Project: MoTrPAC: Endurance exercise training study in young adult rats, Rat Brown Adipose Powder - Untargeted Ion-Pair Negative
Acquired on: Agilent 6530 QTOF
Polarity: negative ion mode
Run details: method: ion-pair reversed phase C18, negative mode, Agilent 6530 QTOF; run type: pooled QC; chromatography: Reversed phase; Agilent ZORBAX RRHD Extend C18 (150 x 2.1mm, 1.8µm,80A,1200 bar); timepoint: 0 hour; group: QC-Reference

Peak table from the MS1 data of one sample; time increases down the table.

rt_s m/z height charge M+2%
1010 333.280 3.7e3 - -
1010 590.392 2.4e3 1 -
1010 415.325 2.3e3 - -
1010 818.525 1.8e3 - -
1011 976.246 6.3e3 1 -
1011 1146.201 5.2e3 1 -
1011 633.363 2.8e3 - -
1011 365.267 2.6e3 - -
1011 634.366 2.0e3 - -
1012 1061.224 4.3e3 1 -
1012 368.241 3.0e3 - -
1015 484.277 2.6e3 1 -
1015 494.328 2.3e3 - -
1015 862.615 2.3e3 - -
1016 613.383 4.0e3 - -
1016 662.351 3.9e3 1 -
1016 747.330 1.9e3 - -
1016 62.992 1.7e3 - -
1017 610.407 2.2e3 - -
1017 369.301 1.9e3 - -
1017 917.285 1.9e3 - -
1017 832.306 1.8e3 1 -
1019 62.987 2.3e3 - -
1020 715.511 1.9e3 - -
1021 680.461 1.7e3 - -
1022 847.575 3.2e3 - -
1023 463.289 5.3e3 1 -
1023 359.295 2.8e3 - -
1024 453.220 6.0e3 1 -
1024 671.521 4.5e3 1 -
1024 462.200 2.6e3 - -
1024 895.770 2.5e3 - -
1024 750.546 2.4e3 - -
1025 613.560 4.9e3 1 -
1025 1029.872 3.6e3 1 54
1025 1011.862 3.5e3 1 53
1025 674.495 3.4e3 1 -
1025 985.831 2.4e3 1 -
1025 532.248 2.2e3 - -
1025 1084.851 2.1e3 - -
1025 535.222 1.9e3 - -
1026 854.590 1.9e3 - -
1029 593.553 4.7e3 1 -
1029 615.535 4.3e3 1 -
1029 572.313 4.0e3 1 38
1029 545.282 2.2e3 - -
1030 641.551 3.8e3 - -
1030 476.262 3.1e3 - -
1030 564.347 2.3e3 - -
1030 473.287 1.8e3 - -
1031 668.405 3.8e3 1 -
1031 619.567 3.1e3 1 -
1031 491.192 2.7e3 - -
1031 1037.880 1.9e3 1 -
1032 605.406 2.2e3 1 -
1033 383.316 2.0e3 - -
1033 1020.602 1.9e3 - -
1036 126.988 2.0e3 - -
1036 492.343 1.7e3 - -
1038 446.331 4.1e3 1 -
1038 618.300 2.1e3 1 -
1039 684.398 5.5e3 1 -
1039 621.400 4.4e3 1 -
1039 373.311 3.1e3 - -
1039 590.446 3.0e3 1 -
1040 778.576 2.3e3 - -
1041 862.595 4.3e3 - -
1042 906.482 3.7e3 - -
1042 472.346 3.4e3 - -
1044 912.586 1.7e3 - -
1045 778.564 2.1e3 - -
